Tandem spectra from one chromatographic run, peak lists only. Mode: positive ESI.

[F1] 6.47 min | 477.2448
[
184.976 | 9.5
224.888 | 7.9
249.064 | 8.4
258.921 | 10.9
293.134 | 8.8
312.902 | 6.9
323.128 | 11.4
332.749 | 9.7
339.157 | 9.3
397.180 | 24.6
414.975 | 14.1
426.189 | 9.9
433.236 | 19.7
477.244 | 100.0
]

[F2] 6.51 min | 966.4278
[
219.111 | 9.4
299.267 | 9.5
404.259 | 10.7
422.269 | 11.5
477.255 | 13.5
598.465 | 11.1
698.486 | 12.3
718.011 | 8.7
782.441 | 11.8
831.109 | 8.9
833.025 | 9.8
906.403 | 19.7
908.410 | 13.1
966.425 | 100.0
]

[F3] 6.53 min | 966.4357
[
264.991 | 15.7
290.199 | 15.3
309.122 | 16.4
488.276 | 17.0
619.162 | 20.0
635.178 | 15.1
709.011 | 15.7
752.255 | 16.6
786.932 | 17.6
811.451 | 18.4
831.234 | 21.3
921.998 | 33.1
937.583 | 15.5
966.431 | 100.0
]

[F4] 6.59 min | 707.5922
[
311.204 | 16.6
325.283 | 19.1
329.081 | 16.6
350.047 | 17.7
372.217 | 18.2
375.296 | 17.2
393.313 | 30.3
410.983 | 15.8
411.326 | 35.2
424.266 | 19.8
429.340 | 19.6
563.502 | 100.0
564.495 | 59.8
707.589 | 21.0
]

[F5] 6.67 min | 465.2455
[
226.188 | 2.7
246.975 | 3.1
251.145 | 3.7
252.877 | 2.9
259.186 | 3.1
293.182 | 3.3
311.088 | 2.7
365.138 | 3.4
383.135 | 3.4
385.294 | 18.5
386.295 | 12.5
393.177 | 2.8
463.147 | 3.2
465.246 | 100.0
]

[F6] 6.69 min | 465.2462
[
237.142 | 6.4
241.900 | 5.9
253.252 | 6.7
301.241 | 5.4
312.272 | 5.6
319.103 | 4.7
327.291 | 18.6
342.975 | 4.8
349.197 | 6.9
385.003 | 6.4
385.291 | 11.4
404.171 | 4.9
406.263 | 5.7
465.247 | 100.0
]

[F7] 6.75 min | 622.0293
[
271.015 | 14.5
346.198 | 13.9
356.981 | 12.1
373.000 | 21.1
393.209 | 11.3
397.219 | 12.0
441.266 | 10.7
447.101 | 12.3
496.036 | 14.0
560.007 | 11.0
619.309 | 100.0
620.023 | 14.7
620.328 | 28.7
622.030 | 85.3
]

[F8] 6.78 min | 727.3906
[
231.169 | 14.0
322.894 | 9.8
342.865 | 10.5
361.209 | 14.2
365.129 | 10.9
435.323 | 17.0
467.215 | 11.5
485.245 | 10.6
531.360 | 10.1
549.424 | 11.3
590.523 | 8.7
628.538 | 9.7
628.990 | 13.6
727.387 | 100.0
]

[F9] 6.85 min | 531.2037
[
254.106 | 6.7
267.094 | 9.1
285.098 | 18.4
303.117 | 14.3
304.121 | 7.5
367.182 | 15.1
368.710 | 6.5
413.148 | 56.1
414.156 | 7.2
415.149 | 6.9
495.224 | 100.0
496.229 | 22.8
497.239 | 9.6
531.199 | 98.3
]

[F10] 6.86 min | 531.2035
[
211.132 | 8.4
252.158 | 9.0
285.098 | 17.9
303.107 | 10.3
367.174 | 6.6
385.181 | 6.4
413.144 | 24.0
414.159 | 6.2
445.143 | 6.2
453.962 | 7.7
495.227 | 100.0
496.230 | 25.8
496.275 | 6.7
531.201 | 94.9
]

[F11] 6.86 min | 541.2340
[
241.124 | 11.1
285.102 | 15.3
285.202 | 10.8
303.113 | 15.3
313.180 | 8.5
339.981 | 36.6
385.192 | 21.6
479.263 | 33.7
480.268 | 40.6
481.273 | 18.0
495.226 | 38.4
514.266 | 8.0
538.753 | 9.3
541.229 | 100.0
]

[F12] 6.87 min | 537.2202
[
227.019 | 4.2
286.104 | 4.0
286.183 | 4.0
333.249 | 4.3
343.031 | 5.2
379.201 | 3.8
414.262 | 4.6
454.144 | 4.3
479.261 | 100.0
480.264 | 25.8
481.276 | 5.1
482.271 | 4.0
490.311 | 3.9
535.190 | 5.9
]

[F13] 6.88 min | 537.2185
[
187.034 | 18.0
223.082 | 12.5
254.013 | 11.9
267.095 | 8.9
304.937 | 9.8
384.047 | 13.0
441.167 | 9.4
452.270 | 9.7
452.341 | 9.7
477.199 | 9.9
479.264 | 100.0
480.279 | 31.3
517.232 | 11.3
532.224 | 13.7
]

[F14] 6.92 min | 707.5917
[
375.301 | 16.2
393.306 | 25.0
394.300 | 23.6
394.329 | 14.5
411.322 | 70.3
412.320 | 31.2
427.103 | 13.1
429.333 | 31.7
430.338 | 18.8
434.155 | 13.2
437.036 | 15.5
475.987 | 13.5
563.497 | 100.0
564.507 | 69.2
]

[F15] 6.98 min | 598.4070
[
238.222 | 8.3
273.185 | 10.8
280.266 | 8.3
282.244 | 11.4
284.148 | 13.3
298.271 | 28.4
299.282 | 9.8
301.143 | 100.0
320.257 | 55.2
377.162 | 9.1
498.780 | 9.6
508.203 | 8.2
511.161 | 11.5
535.941 | 10.0
]

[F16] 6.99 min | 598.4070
[
245.086 | 11.9
260.796 | 11.1
261.126 | 8.4
298.273 | 8.9
301.141 | 100.0
302.141 | 16.2
319.160 | 10.9
319.225 | 11.6
320.255 | 63.3
336.152 | 8.1
471.123 | 8.6
487.234 | 12.6
499.410 | 9.2
503.123 | 8.7
]

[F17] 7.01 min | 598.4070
[
218.902 | 10.6
291.195 | 9.6
298.271 | 12.2
301.141 | 100.0
302.137 | 10.4
303.114 | 9.6
303.137 | 9.1
320.260 | 29.8
324.207 | 13.2
339.277 | 9.9
341.194 | 10.9
436.289 | 9.8
483.335 | 9.5
538.280 | 12.2
]

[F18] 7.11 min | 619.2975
[
251.942 | 2.3
308.248 | 2.5
315.853 | 2.5
333.144 | 6.4
336.256 | 3.2
340.038 | 2.5
394.958 | 2.4
407.309 | 2.8
429.256 | 2.6
505.174 | 2.4
528.509 | 3.5
556.254 | 2.6
602.863 | 3.6
619.299 | 100.0
]

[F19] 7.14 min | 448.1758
[
171.065 | 14.2
180.073 | 12.8
186.039 | 11.7
231.136 | 11.0
233.042 | 9.8
274.175 | 9.8
290.784 | 9.3
292.135 | 9.2
357.239 | 10.6
371.213 | 10.0
404.187 | 100.0
405.190 | 12.7
446.218 | 9.9
448.177 | 30.5
]

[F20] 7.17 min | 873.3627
[
311.253 | 3.4
404.185 | 16.2
405.185 | 5.0
448.175 | 100.0
449.175 | 17.9
450.179 | 4.6
]

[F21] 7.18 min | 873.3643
[
404.187 | 11.8
448.177 | 100.0
449.179 | 21.7
450.174 | 4.9
]

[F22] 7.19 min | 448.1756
[
265.124 | 3.6
270.193 | 3.5
310.005 | 3.6
313.145 | 5.2
316.024 | 3.6
331.148 | 3.4
343.228 | 3.8
359.071 | 3.2
379.108 | 5.3
393.197 | 6.0
404.186 | 54.3
405.188 | 13.0
406.187 | 5.5
448.174 | 100.0
]

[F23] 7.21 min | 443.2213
[
210.057 | 90.6
211.064 | 35.5
228.068 | 20.9
254.178 | 19.2
272.054 | 67.4
332.088 | 12.2
338.115 | 13.3
357.173 | 11.7
372.022 | 11.8
375.172 | 13.6
382.203 | 100.0
383.199 | 22.9
393.191 | 11.7
414.215 | 15.5
]

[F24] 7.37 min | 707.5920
[
261.224 | 11.0
283.262 | 11.8
375.302 | 40.6
376.296 | 13.0
393.317 | 28.5
394.303 | 16.4
411.321 | 100.0
412.299 | 11.2
412.327 | 18.5
413.322 | 10.6
429.331 | 39.2
563.502 | 49.7
564.507 | 37.1
707.593 | 68.3
]

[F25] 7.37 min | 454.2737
[
173.123 | 9.1
178.117 | 9.5
209.077 | 13.6
239.143 | 100.0
240.144 | 19.6
249.156 | 11.6
261.116 | 9.5
282.149 | 13.7
308.949 | 13.6
341.161 | 9.9
357.097 | 10.1
363.197 | 12.4
375.128 | 11.6
397.191 | 20.6
]

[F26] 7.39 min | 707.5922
[
279.267 | 28.5
283.266 | 24.2
366.317 | 15.6
375.302 | 22.9
376.305 | 23.1
393.311 | 28.2
394.292 | 34.1
411.318 | 100.0
412.325 | 35.8
413.320 | 15.0
429.331 | 70.5
563.500 | 71.1
564.506 | 18.4
707.591 | 58.1
]

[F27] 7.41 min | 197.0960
[
177.070 | 17.7
178.079 | 100.0
182.074 | 12.9
]

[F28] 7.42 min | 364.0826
[
166.986 | 18.4
179.079 | 14.6
197.096 | 17.1
201.161 | 14.2
236.202 | 41.4
240.046 | 17.8
260.021 | 36.4
261.029 | 28.5
262.020 | 18.9
283.256 | 14.4
286.037 | 100.0
288.028 | 14.4
295.204 | 13.0
364.079 | 55.5
]

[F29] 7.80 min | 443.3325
[
193.087 | 4.0
283.269 | 7.2
286.917 | 4.7
317.203 | 7.1
327.107 | 8.8
327.171 | 4.5
333.274 | 5.1
359.178 | 5.2
405.272 | 4.7
441.115 | 3.1
443.330 | 100.0
]

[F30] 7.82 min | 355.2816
[
189.122 | 13.1
199.963 | 10.8
237.159 | 17.7
262.986 | 10.9
296.299 | 13.4
311.186 | 13.1
342.080 | 9.0
355.283 | 100.0
]

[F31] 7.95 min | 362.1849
[
175.077 | 23.5
221.029 | 22.1
234.127 | 24.6
248.117 | 77.7
250.962 | 18.1
267.096 | 18.1
283.265 | 41.3
285.099 | 37.3
286.101 | 36.6
287.151 | 17.1
289.151 | 27.5
303.108 | 100.0
360.242 | 19.7
360.369 | 23.5
]

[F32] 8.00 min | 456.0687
[
179.997 | 52.7
180.998 | 8.9
182.009 | 18.7
191.994 | 20.0
207.005 | 100.0
208.006 | 12.5
255.096 | 45.8
256.097 | 12.5
257.112 | 16.1
272.056 | 27.4
289.082 | 69.6
290.089 | 56.1
291.078 | 11.8
312.994 | 8.3
]

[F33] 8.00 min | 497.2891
[
185.044 | 5.3
209.122 | 9.3
273.171 | 8.0
336.849 | 9.2
340.073 | 4.6
343.049 | 5.4
351.199 | 6.6
384.013 | 8.0
421.270 | 9.1
437.481 | 5.4
457.312 | 4.6
494.034 | 4.1
495.300 | 10.2
497.289 | 100.0
]

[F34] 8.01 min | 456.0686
[
179.992 | 22.6
180.998 | 9.0
182.010 | 11.0
191.994 | 26.7
207.004 | 100.0
208.009 | 13.6
228.086 | 7.7
255.098 | 42.4
256.103 | 18.7
272.055 | 42.2
289.083 | 90.2
290.086 | 33.4
291.079 | 11.2
312.994 | 11.6
]

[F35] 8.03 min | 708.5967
[
365.312 | 26.3
375.301 | 42.5
376.293 | 16.2
393.311 | 40.2
394.293 | 18.2
395.299 | 11.6
411.323 | 100.0
412.320 | 35.8
429.333 | 67.5
430.335 | 11.5
564.505 | 14.9
689.581 | 14.7
705.384 | 35.8
708.598 | 49.3
]

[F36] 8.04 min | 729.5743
[
281.099 | 15.7
327.205 | 24.5
389.301 | 14.6
413.280 | 16.5
449.271 | 14.4
483.041 | 13.6
564.504 | 16.4
589.521 | 79.7
590.507 | 27.8
617.522 | 13.3
631.545 | 14.2
684.187 | 13.7
727.455 | 14.4
729.569 | 100.0
]

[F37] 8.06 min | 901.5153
[
217.104 | 10.8
229.147 | 14.3
233.225 | 12.7
255.157 | 19.3
325.274 | 100.0
326.276 | 28.0
401.220 | 24.1
439.273 | 10.2
483.291 | 10.0
575.497 | 10.5
725.536 | 8.7
840.451 | 12.1
865.657 | 14.8
901.510 | 9.1
]

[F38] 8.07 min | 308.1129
[
166.987 | 100.0
167.992 | 83.1
179.990 | 26.7
200.860 | 24.1
210.239 | 28.2
218.868 | 34.2
226.224 | 27.5
230.137 | 32.3
261.238 | 39.5
306.200 | 34.6
]

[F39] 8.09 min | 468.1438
[
223.119 | 6.6
260.018 | 9.5
286.027 | 5.7
287.141 | 14.3
299.148 | 9.6
311.292 | 19.9
312.055 | 9.3
364.082 | 100.0
365.089 | 21.8
366.076 | 9.1
368.348 | 17.8
369.353 | 14.4
390.088 | 9.6
468.141 | 55.8
]

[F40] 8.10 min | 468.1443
[
197.095 | 14.6
260.018 | 17.8
286.036 | 16.9
287.150 | 10.4
311.292 | 29.0
312.294 | 11.9
328.319 | 15.3
364.083 | 98.3
365.082 | 35.1
366.077 | 13.5
368.352 | 44.3
369.357 | 9.8
390.100 | 8.9
468.144 | 100.0
]

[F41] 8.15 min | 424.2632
[
223.111 | 25.6
224.110 | 3.4
225.129 | 4.5
232.099 | 8.9
251.143 | 100.0
252.146 | 12.7
282.107 | 3.1
287.055 | 3.2
293.180 | 3.4
301.165 | 11.4
313.153 | 3.9
329.195 | 18.4
330.083 | 3.6
330.189 | 5.6
]

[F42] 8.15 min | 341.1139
[
175.145 | 5.1
208.104 | 4.5
226.057 | 19.7
227.106 | 3.6
228.088 | 5.1
252.071 | 3.6
259.037 | 100.0
260.036 | 23.7
261.035 | 4.8
265.084 | 3.9
293.105 | 3.8
297.297 | 3.6
308.132 | 6.3
320.235 | 3.9
]

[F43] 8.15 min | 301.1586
[
179.084 | 4.7
180.091 | 9.8
181.065 | 9.2
181.097 | 4.5
190.080 | 6.1
195.076 | 5.7
195.120 | 4.8
203.084 | 4.8
205.098 | 7.6
208.088 | 6.5
209.094 | 4.9
223.111 | 100.0
224.114 | 22.5
301.159 | 21.7
]

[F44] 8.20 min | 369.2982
[
167.003 | 7.5
185.137 | 8.8
189.047 | 7.1
217.202 | 5.8
219.174 | 10.0
233.227 | 7.0
255.249 | 7.4
270.005 | 7.0
283.270 | 9.1
305.828 | 3.9
308.744 | 6.7
330.320 | 8.2
351.191 | 6.3
369.294 | 100.0
]

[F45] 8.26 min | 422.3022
[
171.133 | 6.4
171.151 | 7.5
172.140 | 9.2
208.136 | 9.7
251.140 | 13.9
295.145 | 6.6
306.261 | 7.0
367.238 | 9.6
375.159 | 6.3
404.244 | 8.0
404.291 | 35.9
404.825 | 6.3
405.290 | 18.5
422.303 | 100.0
]

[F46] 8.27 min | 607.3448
[
177.121 | 3.0
198.114 | 3.4
261.252 | 2.9
356.351 | 2.5
414.227 | 2.6
425.286 | 2.9
440.310 | 3.1
526.098 | 2.7
551.327 | 4.1
587.396 | 3.5
604.542 | 2.7
605.322 | 3.3
605.429 | 2.8
607.347 | 100.0
]

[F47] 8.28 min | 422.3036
[
171.129 | 7.6
191.087 | 12.0
218.044 | 7.7
221.091 | 8.2
223.113 | 13.8
224.114 | 10.8
225.135 | 7.7
251.147 | 27.5
253.992 | 14.3
327.170 | 22.2
404.289 | 35.2
405.326 | 6.8
408.319 | 7.2
422.305 | 100.0
]

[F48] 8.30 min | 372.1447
[
237.128 | 10.1
260.017 | 15.5
261.020 | 6.4
264.133 | 7.3
316.085 | 100.0
318.093 | 13.9
372.146 | 75.8
]

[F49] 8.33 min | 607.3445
[
203.085 | 1.2
207.108 | 1.4
268.273 | 1.2
328.181 | 1.0
358.165 | 1.1
379.171 | 1.7
379.267 | 1.3
380.178 | 1.2
381.180 | 1.2
435.189 | 4.2
481.575 | 1.3
551.315 | 1.1
604.573 | 1.1
607.345 | 100.0
]

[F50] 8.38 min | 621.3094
[
335.170 | 2.8
387.317 | 3.7
433.151 | 14.4
434.154 | 3.2
453.092 | 3.0
459.108 | 2.7
539.998 | 3.5
553.322 | 4.1
565.246 | 14.0
566.258 | 5.1
575.375 | 2.8
605.178 | 3.2
605.271 | 2.6
621.311 | 100.0
]

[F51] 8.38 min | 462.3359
[
191.145 | 64.0
192.146 | 34.7
217.160 | 11.1
239.144 | 100.0
240.153 | 20.7
247.202 | 39.3
270.935 | 12.6
295.201 | 22.7
299.040 | 18.2
312.197 | 14.7
326.203 | 12.4
369.284 | 12.1
379.153 | 11.5
391.148 | 9.7
]

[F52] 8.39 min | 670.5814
[
283.262 | 100.0
284.265 | 22.5
339.301 | 18.2
349.285 | 46.1
352.302 | 12.9
353.317 | 14.0
367.295 | 28.0
368.286 | 19.2
370.316 | 12.6
385.306 | 24.9
396.319 | 16.5
399.353 | 21.6
403.312 | 40.1
670.576 | 14.1
]

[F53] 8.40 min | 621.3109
[
313.116 | 10.0
336.257 | 11.2
353.191 | 13.0
355.907 | 10.0
364.286 | 12.1
369.308 | 10.4
391.208 | 14.5
433.147 | 19.0
451.287 | 14.0
520.340 | 13.3
561.348 | 9.8
562.284 | 12.6
565.254 | 29.9
621.313 | 100.0
]

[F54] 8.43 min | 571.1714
[
190.158 | 21.3
198.187 | 13.5
216.133 | 16.0
277.222 | 16.1
287.118 | 15.3
300.271 | 13.7
347.143 | 18.8
354.337 | 14.5
361.208 | 13.9
368.358 | 27.0
399.026 | 21.5
404.187 | 30.9
515.298 | 14.1
571.174 | 100.0
]

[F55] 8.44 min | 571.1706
[
185.014 | 12.5
193.097 | 8.6
243.157 | 8.7
295.281 | 9.5
314.215 | 13.8
333.251 | 13.1
377.042 | 9.5
399.023 | 34.0
404.185 | 33.5
405.181 | 16.3
436.163 | 9.1
449.053 | 8.8
569.540 | 55.1
571.175 | 100.0
]

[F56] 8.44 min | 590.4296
[
190.161 | 16.4
223.101 | 19.3
283.206 | 12.4
331.215 | 17.3
479.233 | 14.5
493.397 | 12.4
530.348 | 25.0
569.537 | 16.4
570.540 | 41.1
571.514 | 20.0
587.338 | 24.1
587.418 | 100.0
588.356 | 29.3
588.425 | 36.0
]

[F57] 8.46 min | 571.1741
[
315.227 | 3.9
331.221 | 11.3
331.299 | 4.4
332.222 | 4.5
352.216 | 4.1
371.166 | 4.5
377.039 | 9.4
399.031 | 11.2
401.028 | 7.9
404.184 | 20.8
405.192 | 6.8
551.519 | 6.3
569.528 | 34.1
571.174 | 100.0
]

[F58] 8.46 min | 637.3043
[
333.288 | 10.6
337.027 | 11.9
351.311 | 20.5
365.321 | 13.5
366.293 | 11.5
369.306 | 25.8
383.323 | 16.9
393.085 | 38.0
469.115 | 11.7
525.181 | 40.0
526.184 | 17.8
581.243 | 100.0
582.246 | 25.0
637.313 | 18.7
]

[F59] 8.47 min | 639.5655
[
261.036 | 16.3
337.022 | 90.9
351.295 | 40.0
352.281 | 46.5
369.310 | 47.0
383.330 | 16.0
393.083 | 39.8
403.308 | 24.0
469.118 | 22.9
525.179 | 86.8
526.184 | 15.6
581.247 | 100.0
582.241 | 33.7
637.308 | 22.8
]

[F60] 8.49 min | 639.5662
[
191.077 | 18.8
332.295 | 39.2
347.303 | 20.7
351.304 | 65.1
352.295 | 30.5
369.309 | 55.0
370.318 | 39.6
385.346 | 31.7
386.352 | 23.5
387.323 | 20.4
525.187 | 54.6
526.183 | 33.4
581.240 | 100.0
637.416 | 22.6
]

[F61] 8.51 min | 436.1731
[
207.129 | 14.6
209.053 | 15.1
223.100 | 14.8
229.005 | 15.0
229.037 | 12.5
283.261 | 19.6
313.265 | 12.3
332.115 | 48.3
333.111 | 23.6
334.125 | 14.1
358.126 | 100.0
359.134 | 32.1
381.040 | 14.1
436.168 | 71.2
]

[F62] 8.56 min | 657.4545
[
237.222 | 4.3
240.149 | 5.5
254.249 | 3.9
258.117 | 6.5
262.146 | 3.7
309.285 | 7.6
313.284 | 5.7
365.313 | 4.1
380.318 | 4.6
557.424 | 4.4
563.504 | 12.4
597.348 | 4.6
618.458 | 3.8
657.451 | 100.0
]

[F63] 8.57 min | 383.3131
[
187.009 | 10.2
219.217 | 14.2
223.204 | 9.1
260.203 | 15.3
266.206 | 12.0
285.255 | 11.6
296.322 | 14.8
300.263 | 10.3
321.331 | 12.2
325.194 | 12.0
340.220 | 18.3
344.228 | 12.0
349.248 | 11.2
383.313 | 100.0
]

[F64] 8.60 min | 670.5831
[
321.286 | 15.2
339.299 | 25.3
349.282 | 30.3
352.292 | 11.8
353.307 | 11.5
367.300 | 23.6
368.283 | 28.5
369.301 | 13.3
370.320 | 15.4
385.305 | 100.0
386.313 | 23.8
403.316 | 43.8
667.584 | 16.0
670.588 | 17.9
]

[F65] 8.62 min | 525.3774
[
206.081 | 2.3
216.916 | 1.9
224.051 | 1.7
259.243 | 2.2
277.103 | 2.7
339.220 | 1.8
344.060 | 2.0
365.222 | 2.2
472.130 | 2.1
516.266 | 2.4
522.517 | 2.9
522.587 | 2.1
523.344 | 4.3
525.378 | 100.0
]

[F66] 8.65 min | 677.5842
[
235.203 | 15.5
263.236 | 16.7
279.272 | 16.8
349.286 | 36.0
367.292 | 43.5
368.272 | 27.0
377.323 | 17.8
378.302 | 17.8
385.303 | 100.0
396.331 | 24.5
403.319 | 35.2
411.357 | 23.3
563.507 | 22.7
564.507 | 16.1
]

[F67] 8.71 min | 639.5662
[
239.054 | 46.6
311.290 | 60.1
333.293 | 47.4
347.310 | 48.6
350.274 | 48.2
351.303 | 100.0
352.282 | 84.6
365.318 | 48.2
366.322 | 46.6
370.313 | 79.4
383.332 | 62.8
384.339 | 49.0
387.314 | 65.2
564.374 | 46.2
]

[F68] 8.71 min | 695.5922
[
363.300 | 31.5
377.319 | 20.6
381.310 | 26.5
382.308 | 27.6
395.325 | 36.8
397.336 | 26.9
399.319 | 51.4
400.322 | 23.8
413.334 | 47.6
417.331 | 25.8
431.348 | 19.3
551.508 | 18.2
678.571 | 23.2
695.593 | 100.0
]

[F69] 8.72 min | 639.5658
[
237.267 | 25.9
238.225 | 25.3
333.289 | 64.4
347.306 | 43.3
351.295 | 100.0
352.284 | 44.8
353.186 | 25.9
365.312 | 49.1
369.310 | 78.1
370.309 | 66.0
401.331 | 28.5
447.285 | 59.4
505.330 | 28.0
639.567 | 36.2
]

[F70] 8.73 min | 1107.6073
[
283.018 | 9.7
303.163 | 9.7
603.526 | 7.3
636.278 | 7.9
682.634 | 23.7
683.634 | 20.0
684.658 | 7.6
697.327 | 8.3
709.567 | 7.7
730.524 | 7.7
910.499 | 7.7
942.666 | 7.0
985.035 | 10.3
1107.603 | 100.0
]

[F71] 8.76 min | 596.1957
[
167.992 | 10.5
191.145 | 79.9
223.145 | 14.0
281.167 | 7.8
295.179 | 8.1
312.317 | 8.2
383.224 | 10.6
406.052 | 14.7
446.096 | 41.6
448.091 | 20.9
540.129 | 9.5
593.277 | 9.4
594.462 | 8.2
596.197 | 100.0
]

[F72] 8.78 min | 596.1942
[
191.145 | 100.0
215.175 | 47.1
217.166 | 50.8
244.090 | 49.7
247.129 | 46.0
287.115 | 55.0
311.156 | 84.1
337.207 | 49.2
341.129 | 59.8
410.263 | 50.3
446.082 | 82.0
540.128 | 83.0
541.139 | 47.6
594.280 | 51.8
]

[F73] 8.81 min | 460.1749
[
181.062 | 10.4
209.134 | 17.4
215.138 | 7.7
222.101 | 12.8
237.127 | 100.0
238.129 | 16.5
293.191 | 22.4
294.199 | 16.5
356.111 | 63.1
357.122 | 8.4
439.406 | 8.0
441.244 | 7.7
458.438 | 6.6
460.179 | 20.8
]

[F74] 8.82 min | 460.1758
[
189.122 | 16.5
213.177 | 14.2
215.146 | 22.8
222.108 | 38.2
237.128 | 100.0
238.133 | 36.6
251.105 | 18.0
293.191 | 56.8
331.264 | 14.6
356.113 | 70.8
357.121 | 14.9
358.146 | 15.7
400.073 | 15.5
458.478 | 30.2
]

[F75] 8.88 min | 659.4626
[
233.178 | 8.5
272.112 | 9.7
283.073 | 8.0
291.170 | 11.1
331.215 | 10.4
337.110 | 12.1
389.249 | 14.0
406.345 | 8.4
447.291 | 11.1
505.340 | 19.5
563.505 | 100.0
564.500 | 20.3
565.500 | 8.0
643.536 | 8.3
]

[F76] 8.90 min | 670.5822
[
310.311 | 50.4
311.312 | 22.7
349.280 | 26.8
351.296 | 24.4
352.301 | 35.0
353.309 | 34.1
368.283 | 26.3
369.308 | 37.4
370.315 | 25.0
385.308 | 100.0
386.306 | 24.6
403.314 | 45.5
413.366 | 23.5
670.587 | 23.2
]

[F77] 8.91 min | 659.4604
[
203.996 | 8.9
239.237 | 8.0
269.150 | 9.4
271.235 | 8.0
295.113 | 10.2
307.258 | 8.2
313.200 | 13.1
389.245 | 20.4
447.290 | 10.4
448.297 | 8.9
561.489 | 8.2
563.500 | 100.0
564.506 | 27.2
656.594 | 8.8
]

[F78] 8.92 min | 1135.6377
[
206.063 | 8.7
221.116 | 6.9
366.147 | 5.8
411.287 | 5.4
474.844 | 6.4
708.530 | 5.7
710.656 | 9.9
755.553 | 6.9
964.468 | 6.3
1103.175 | 5.4
1103.999 | 7.8
1132.685 | 7.3
1133.355 | 7.2
1135.643 | 100.0
]

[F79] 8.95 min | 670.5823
[
349.280 | 100.0
351.302 | 50.8
352.307 | 65.7
353.306 | 76.7
367.296 | 62.7
368.278 | 42.1
369.307 | 81.8
370.312 | 49.2
371.317 | 42.1
385.305 | 99.4
403.319 | 33.9
404.324 | 29.2
505.340 | 30.0
529.430 | 32.2
]

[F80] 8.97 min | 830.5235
[
211.129 | 18.3
229.147 | 44.8
357.197 | 22.0
413.211 | 51.0
611.522 | 19.5
641.354 | 100.0
643.351 | 28.2
648.609 | 19.5
659.353 | 35.4
660.362 | 20.2
763.399 | 18.7
813.511 | 91.1
814.506 | 65.2
815.503 | 35.4
]

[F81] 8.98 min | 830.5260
[
211.133 | 17.6
229.141 | 30.4
277.205 | 11.8
311.302 | 19.8
357.187 | 12.5
376.359 | 10.5
413.209 | 13.0
513.344 | 10.5
641.357 | 100.0
642.355 | 29.6
659.371 | 23.4
660.360 | 19.0
813.501 | 72.0
814.500 | 65.0
]

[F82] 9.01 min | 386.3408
[
218.189 | 9.2
219.200 | 5.8
220.194 | 4.3
259.208 | 8.2
261.262 | 5.7
262.212 | 6.5
303.099 | 12.1
303.305 | 5.6
304.262 | 25.6
343.152 | 5.6
384.324 | 9.7
386.338 | 100.0
]

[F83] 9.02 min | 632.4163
[
191.143 | 17.8
211.102 | 42.1
249.147 | 16.1
262.149 | 33.9
266.136 | 39.1
293.170 | 33.9
370.083 | 22.9
427.235 | 16.4
518.283 | 19.7
570.380 | 25.8
572.399 | 30.4
573.396 | 31.9
574.389 | 20.2
632.410 | 100.0
]

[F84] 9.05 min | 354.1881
[
168.082 | 3.6
195.172 | 6.6
218.164 | 3.4
221.139 | 3.9
225.979 | 2.7
228.043 | 11.9
255.061 | 3.7
261.042 | 3.3
268.078 | 12.6
269.085 | 8.2
277.136 | 5.0
283.102 | 5.7
310.274 | 2.9
354.188 | 100.0
]

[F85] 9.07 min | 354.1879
[
177.171 | 3.7
227.153 | 2.9
228.046 | 36.0
229.052 | 2.8
230.036 | 2.8
241.048 | 3.7
254.148 | 4.3
268.077 | 12.5
278.061 | 4.0
283.103 | 4.0
287.066 | 4.3
315.097 | 4.3
326.192 | 2.9
354.189 | 100.0
]

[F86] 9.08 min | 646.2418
[
241.106 | 4.2
249.074 | 4.8
360.157 | 3.9
361.966 | 7.6
367.153 | 4.5
404.180 | 5.7
417.229 | 4.0
438.176 | 100.0
439.176 | 25.3
440.174 | 11.7
568.422 | 3.6
639.391 | 3.7
644.630 | 3.7
646.243 | 20.8
]

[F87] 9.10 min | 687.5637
[
389.259 | 8.5
391.280 | 7.0
445.269 | 5.4
505.339 | 7.5
549.489 | 17.6
564.506 | 6.8
573.487 | 17.7
574.488 | 6.5
589.526 | 7.7
619.398 | 5.8
622.414 | 5.3
670.534 | 8.4
685.442 | 7.6
687.562 | 100.0
]

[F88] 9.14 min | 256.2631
[
187.120 | 17.4
216.098 | 13.4
256.262 | 100.0
]

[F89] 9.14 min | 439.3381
[
190.042 | 12.4
222.972 | 8.5
264.940 | 10.2
270.861 | 9.6
275.168 | 8.9
279.902 | 9.2
283.177 | 6.3
326.206 | 17.6
338.357 | 17.2
343.190 | 4.8
439.336 | 100.0
]

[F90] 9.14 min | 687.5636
[
177.161 | 6.5
252.251 | 7.0
338.342 | 21.7
349.270 | 11.3
360.328 | 6.4
549.486 | 21.3
564.502 | 7.9
573.482 | 14.0
574.500 | 9.5
575.497 | 7.7
589.509 | 12.6
590.513 | 8.2
669.539 | 7.7
687.564 | 100.0
]

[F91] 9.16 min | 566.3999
[
176.030 | 7.9
191.139 | 7.0
239.143 | 11.7
247.203 | 18.0
282.285 | 10.3
295.204 | 100.0
295.273 | 9.7
296.207 | 26.6
311.291 | 10.3
343.205 | 21.2
344.211 | 10.3
415.263 | 15.0
506.364 | 7.9
563.354 | 7.1
]

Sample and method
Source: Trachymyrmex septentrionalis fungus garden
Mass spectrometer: maXis
Study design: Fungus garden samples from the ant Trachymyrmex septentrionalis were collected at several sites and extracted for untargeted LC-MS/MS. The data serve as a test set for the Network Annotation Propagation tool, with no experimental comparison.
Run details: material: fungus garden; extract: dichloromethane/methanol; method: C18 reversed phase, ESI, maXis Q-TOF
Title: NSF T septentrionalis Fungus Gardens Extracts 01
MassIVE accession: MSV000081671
